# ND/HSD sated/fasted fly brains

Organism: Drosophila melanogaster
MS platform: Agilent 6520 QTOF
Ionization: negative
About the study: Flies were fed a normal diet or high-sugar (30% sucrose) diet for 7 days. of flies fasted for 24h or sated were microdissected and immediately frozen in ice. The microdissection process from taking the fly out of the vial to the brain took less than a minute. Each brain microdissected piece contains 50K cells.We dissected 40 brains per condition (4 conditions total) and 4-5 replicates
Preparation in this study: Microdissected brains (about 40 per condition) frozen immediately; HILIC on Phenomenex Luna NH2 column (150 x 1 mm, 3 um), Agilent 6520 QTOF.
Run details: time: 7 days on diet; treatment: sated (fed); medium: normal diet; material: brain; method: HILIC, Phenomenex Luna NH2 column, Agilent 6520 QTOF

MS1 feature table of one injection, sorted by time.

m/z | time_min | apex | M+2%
134.972 | 33.68 | 7.1e2 | -
121.030 | 33.70 | 1.0e3 | -
435.083 | 33.73 | 8.6e2 | -
710.475 | 33.73 | 7.3e2 | -
247.050 | 33.75 | 1.1e3 | -
150.937 | 33.75 | 8.2e2 | -
287.911 | 33.75 | 8.1e2 | -
415.876 | 33.75 | 7.0e2 | -
234.922 | 33.77 | 1.5e3 | -
358.881 | 33.77 | 8.1e2 | -
395.868 | 33.78 | 1.8e3 | -
272.883 | 33.78 | 7.3e2 | -
208.070 | 33.80 | 2.1e3 | -
293.890 | 33.80 | 1.1e3 | -
318.887 | 33.82 | 1.1e3 | -
517.855 | 33.82 | 8.3e2 | -
374.857 | 33.82 | 7.1e2 | -
253.017 | 33.83 | 1.0e3 | -
233.047 | 33.88 | 1.0e3 | -
134.972 | 33.88 | 7.9e2 | -
247.048 | 33.90 | 1.2e3 | -
176.928 | 33.92 | 8.9e2 | -
270.880 | 33.93 | 1.8e3 | -
233.045 | 33.93 | 1.2e3 | -
457.828 | 33.93 | 9.8e2 | -
152.931 | 33.93 | 6.9e2 | -
120.039 | 33.95 | 1.3e3 | -
115.076 | 33.95 | 1.0e3 | -
214.912 | 33.95 | 1.0e3 | -
1016.989 | 33.97 | 7.6e2 | -
1030.012 | 33.98 | 1.1e3 | -
270.882 | 34.00 | 1.4e3 | -
294.888 | 34.00 | 8.2e2 | -
314.897 | 34.00 | 7.2e2 | -
186.974 | 34.03 | 1.0e3 | -
253.021 | 34.03 | 7.8e2 | -
253.020 | 34.05 | 1.0e3 | -
156.946 | 34.07 | 1.7e3 | -
193.054 | 34.07 | 1.3e3 | -
458.830 | 34.07 | 8.7e2 | -
275.107 | 34.07 | 7.6e2 | -
150.939 | 34.07 | 7.5e2 | -
199.170 | 34.08 | 7.1e2 | -
356.994 | 34.10 | 9.9e2 | -
1042.038 | 34.10 | 8.3e2 | -
794.010 | 34.10 | 8.3e2 | -
983.995 | 34.12 | 1.7e3 | -
141.016 | 34.12 | 9.6e2 | -
177.039 | 34.13 | 1.2e3 | -
261.058 | 34.13 | 9.2e2 | -
294.891 | 34.13 | 6.9e2 | -
234.925 | 34.15 | 1.2e3 | -
210.925 | 34.17 | 2.4e3 | -
156.948 | 34.17 | 1.3e3 | -
212.072 | 34.17 | 7.2e2 | -
518.846 | 34.22 | 9.6e2 | -
287.915 | 34.25 | 7.1e2 | -
254.907 | 34.27 | 8.6e2 | -
156.946 | 34.28 | 1.6e3 | -
434.972 | 34.30 | 8.0e2 | -
1031.979 | 34.32 | 9.1e2 | -
177.042 | 34.32 | 9.1e2 | -
1042.044 | 34.32 | 8.7e2 | -
358.881 | 34.32 | 8.1e2 | -
210.922 | 34.33 | 2.3e3 | -
415.873 | 34.35 | 7.8e2 | -
209.067 | 34.37 | 7.2e2 | -
227.201 | 34.40 | 7.7e2 | -
270.880 | 34.42 | 1.8e3 | -
247.046 | 34.42 | 9.6e2 | -
356.996 | 34.42 | 8.8e2 | -
256.235 | 34.43 | 8.1e2 | -
435.083 | 34.45 | 1.2e3 | -
214.909 | 34.48 | 8.3e2 | -
114.926 | 34.48 | 8.2e2 | -
234.922 | 34.50 | 1.6e3 | -
233.045 | 34.50 | 1.4e3 | -
358.884 | 34.52 | 7.6e2 | -
171.138 | 34.53 | 1.5e3 | -
176.927 | 34.55 | 1.2e3 | -
288.911 | 34.58 | 1.5e3 | -
500.834 | 34.58 | 7.4e2 | -
138.941 | 34.60 | 1.0e3 | -
457.832 | 34.60 | 7.2e2 | -
193.054 | 34.62 | 8.8e2 | -
287.910 | 34.62 | 8.0e2 | -
723.981 | 34.67 | 8.3e2 | -
259.920 | 34.68 | 7.3e2 | -
500.840 | 34.72 | 7.4e2 | -
358.878 | 34.73 | 1.1e3 | -
194.938 | 34.75 | 2.1e3 | -
137.936 | 34.75 | 7.0e2 | -
807.992 | 34.77 | 6.9e2 | -
254.904 | 34.78 | 8.3e2 | -
330.915 | 34.80 | 9.6e2 | -
233.924 | 34.82 | 1.8e3 | -
435.084 | 34.82 | 1.5e3 | -
176.927 | 34.82 | 8.3e2 | -
115.076 | 34.83 | 1.2e3 | -
234.920 | 34.87 | 1.2e3 | -
